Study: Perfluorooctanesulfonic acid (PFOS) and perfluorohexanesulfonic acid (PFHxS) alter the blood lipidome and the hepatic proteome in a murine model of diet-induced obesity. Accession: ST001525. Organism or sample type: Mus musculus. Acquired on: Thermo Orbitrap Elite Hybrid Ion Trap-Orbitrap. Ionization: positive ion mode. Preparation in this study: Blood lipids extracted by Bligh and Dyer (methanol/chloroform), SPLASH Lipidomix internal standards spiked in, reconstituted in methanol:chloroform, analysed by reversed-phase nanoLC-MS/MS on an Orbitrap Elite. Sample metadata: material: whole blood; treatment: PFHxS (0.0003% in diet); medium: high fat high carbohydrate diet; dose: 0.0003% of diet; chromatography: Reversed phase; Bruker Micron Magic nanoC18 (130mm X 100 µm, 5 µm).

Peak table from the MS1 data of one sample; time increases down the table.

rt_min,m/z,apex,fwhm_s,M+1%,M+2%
17.22,436.879,9.7e2,10,-,-
17.24,389.178,3.8e3,12,20,-
17.24,392.288,1.4e3,14,-,-
17.24,832.241,7.6e2,19,-,-
17.27,367.196,1.0e3,13,-,-
17.32,645.849,3.5e3,197,-,-
17.32,974.812,1.6e3,128,-,-
17.39,708.820,9.5e2,38,-,-
17.46,787.841,3.3e3,219,-,-
17.46,651.866,2.6e3,258,-,-
17.48,702.863,2.7e3,259,-,-
17.48,736.843,1.7e3,268,-,-
17.48,968.795,1.7e3,63,-,-
17.51,350.187,1.3e3,13,-,-
17.51,1059.790,1.3e3,141,-,-
17.56,356.073,2.7e3,42,-,-
17.71,392.288,1.1e3,32,-,-
17.73,428.891,3.9e3,17,-,-
17.81,917.798,1.6e3,200,-,-
17.81,624.847,8.3e2,73,-,-
17.90,560.871,4.2e3,197,-,-
17.90,363.162,2.3e3,9,-,-
17.95,618.830,9.5e2,39,-,-
17.97,730.827,1.4e3,121,-,-
17.97,464.894,1.4e3,31,-,-
17.97,872.818,1.3e3,84,-,-
18.02,360.032,9.9e2,15,-,-
18.07,703.808,7.7e2,44,-,-
18.14,431.892,8.3e2,23,-,-
18.16,1008.793,9.1e2,118,-,-
18.20,515.891,3.1e3,201,-,-
18.24,838.838,2.6e3,275,-,-
18.24,832.821,2.2e3,237,-,-
18.26,566.888,3.3e3,280,-,-
18.26,594.852,9.3e2,100,-,-
18.35,597.153,7.8e2,74,-,-
18.39,433.204,1.5e4,12,22,-
18.39,411.222,4.8e3,12,16,-
18.39,428.249,2.6e3,10,-,-
18.39,369.122,9.6e2,69,-,-
18.48,392.288,1.3e3,37,-,-
18.51,393.298,7.5e3,11,-,-
18.51,356.073,2.9e3,162,-,-
18.51,371.315,2.4e3,19,-,-
18.53,434.882,2.7e3,37,-,-
18.53,452.870,2.3e3,32,-,-
18.53,454.867,1.9e3,11,-,-
18.53,523.132,1.8e3,193,-,-
18.56,388.254,7.2e3,12,27,-
18.56,371.227,7.1e3,12,20,-
18.61,401.214,8.5e2,17,-,-
18.63,579.169,2.1e3,14,-,-
18.63,453.231,1.2e3,8,-,-
18.67,557.188,7.8e2,11,-,-
18.72,685.845,1.1e3,9,-,-
18.74,424.897,1.3e3,17,-,-
18.79,452.870,2.0e3,7,-,-
18.79,923.815,1.8e3,57,-,-
18.81,618.830,8.2e2,55,-,-
18.86,539.174,9.0e2,7,-,-
18.91,512.237,8.3e2,11,-,-
18.96,709.825,1.1e3,47,-,-
19.00,407.189,1.9e3,9,-,-
19.00,402.233,1.5e3,13,-,-
19.03,433.204,1.9e3,14,-,-
19.03,476.199,8.2e2,50,-,-
19.05,452.870,1.9e3,10,-,-
19.05,411.223,7.7e2,12,-,-
19.29,394.301,2.4e3,18,-,-
19.29,452.870,2.0e3,21,-,-
19.29,653.143,9.3e2,28,-,-
19.33,455.249,9.6e3,12,20,-
19.33,472.275,8.7e3,15,23,-
19.37,430.914,5.0e3,272,-,-
19.37,452.881,2.2e3,112,-,-
19.37,509.874,1.3e3,41,-,-
19.37,580.124,1.1e3,60,-,-
19.37,537.858,9.0e2,21,-,-
19.39,376.899,1.2e3,45,-,-
19.48,600.869,1.3e3,97,-,-
19.52,415.254,9.3e3,12,21,-
19.52,399.127,1.3e3,11,-,-
19.54,437.236,1.4e4,12,17,-
19.54,432.280,1.2e4,13,20,-
19.54,377.146,2.8e3,10,16,-
19.56,498.115,9.9e2,18,-,-
19.59,395.063,8.1e2,10,-,-
19.61,920.858,1.6e3,9,70,-
19.64,623.195,2.8e3,13,28,-
19.64,601.214,1.7e3,13,-,-
19.64,596.258,1.4e3,15,37,-
19.64,931.849,1.2e3,21,81,-
19.64,617.137,1.2e3,17,-,-
19.64,473.236,1.0e3,57,-,-
19.64,911.853,8.6e2,16,104,-
19.64,888.819,8.2e2,36,-,-
19.66,616.869,8.7e2,53,-,-
19.72,583.201,1.0e3,17,-,-
19.76,531.892,1.7e3,60,-,-
19.76,556.263,1.4e3,13,-,-
19.76,667.867,1.1e3,42,-,-
19.76,752.844,9.8e2,37,-,-
19.79,803.842,1.1e3,38,-,-
19.79,797.825,8.8e2,41,-,-
19.79,746.828,8.6e2,28,-,-
19.81,661.850,1.2e3,36,-,-
19.86,446.260,1.5e3,11,-,-
19.86,429.233,8.1e2,10,-,-
19.86,525.875,7.8e2,49,-,-
19.89,451.215,1.8e3,11,-,-
19.95,430.888,1.0e4,9,10,86
19.95,428.891,4.7e3,9,-,-
19.95,434.882,3.7e3,9,-,-
19.95,454.867,3.2e3,9,-,-
19.95,452.870,3.0e3,7,-,-
19.95,450.873,1.5e3,13,-,-
19.95,456.864,1.2e3,24,-,-
19.97,455.249,1.5e3,13,-,-
19.97,472.275,1.1e3,10,-,-
19.97,480.895,8.8e2,62,-,-
20.19,536.328,9.9e2,16,-,-
20.28,481.262,1.7e4,11,23,3
20.28,459.280,1.3e4,11,20,-
20.33,498.115,8.9e2,13,-,-
20.38,449.114,2.9e3,1228,-,-
20.38,597.153,8.4e2,58,-,-
20.40,645.240,2.1e3,14,25,-
20.40,662.267,1.3e3,14,-,-
20.43,667.222,3.9e3,10,25,-
20.43,640.284,2.6e3,14,28,-
20.43,623.258,8.5e2,17,-,-
20.50,607.210,1.2e3,199,-,-
20.50,436.879,9.2e2,34,-,-
20.54,430.888,8.6e3,10,9,72
20.54,428.891,4.8e3,7,-,-
20.54,434.882,2.5e3,13,-,-
20.54,452.871,2.1e3,10,-,-
20.54,454.867,1.7e3,15,-,-
20.56,600.290,2.4e3,10,-,-
20.56,627.227,1.6e3,10,-,-
20.56,622.272,9.8e2,8,-,-
20.56,671.346,8.5e2,23,-,-
20.64,381.022,2.8e3,20,23,-
20.64,369.106,1.1e3,10,-,-
20.66,473.259,8.6e2,10,-,-
20.70,490.286,2.1e3,14,-,-
20.70,495.241,1.2e3,15,-,-
20.72,581.102,2.2e3,454,-,-
20.72,596.132,1.6e3,198,-,-
20.72,464.150,8.0e2,42,-,-
20.76,516.301,4.2e3,12,28,-
20.76,499.275,3.9e3,13,30,-
20.81,521.257,7.3e3,10,25,-
20.81,399.199,2.7e3,58,-,-
20.84,580.354,1.3e3,18,-,-
20.84,581.257,1.1e3,18,-,-
20.86,379.916,1.2e3,113,-,-
20.92,355.085,2.4e3,16,-,-
20.92,454.970,8.5e2,12,-,-
20.99,743.193,1.0e3,31,-,-
20.99,541.262,9.4e2,17,-,-
21.02,397.183,7.9e2,59,-,-
21.09,667.284,1.1e3,15,-,-
21.09,409.115,8.1e2,25,-,-
21.12,684.311,2.8e3,17,37,-
21.12,711.248,2.8e3,11,38,-
21.12,706.293,2.7e3,9,-,-
21.12,689.266,2.0e3,14,-,-
21.12,701.337,1.2e3,9,-,-
21.24,644.316,1.5e3,15,-,-
21.24,609.388,8.0e2,14,-,-
21.24,602.088,7.9e2,64,-,-
21.33,534.312,1.8e3,14,-,-
21.33,539.267,1.3e3,13,-,-
21.35,517.286,8.4e2,15,-,-
21.48,543.301,6.1e3,17,33,-
21.48,560.328,5.7e3,15,39,-
21.48,477.230,1.6e3,15,-,-
21.48,453.344,1.5e3,15,-,-
21.48,455.249,1.1e3,10,-,-
21.48,624.380,9.8e2,13,-,-
21.48,359.064,8.8e2,133,-,-
21.51,625.283,1.1e3,13,38,-
21.54,815.214,1.5e3,9,64,-
21.62,447.123,4.0e3,806,-,-
21.66,356.073,2.5e3,35,-,-
21.66,582.103,8.5e2,38,-,-
21.69,593.158,1.8e4,1183,-,-
21.69,522.135,4.3e3,1202,-,-
21.73,350.987,9.7e2,109,-,-
21.75,371.315,2.7e3,52,-,-
21.78,381.225,2.5e3,21,22,-
21.78,745.363,8.5e2,26,-,-
21.80,733.292,1.1e3,18,-,-
21.80,755.274,1.1e3,12,-,-
21.80,750.319,1.1e3,14,-,-
21.83,728.337,2.6e3,18,39,-
21.83,693.164,8.2e2,8,-,-
21.86,393.298,8.7e3,133,-,-
21.86,595.154,5.0e3,1173,-,-
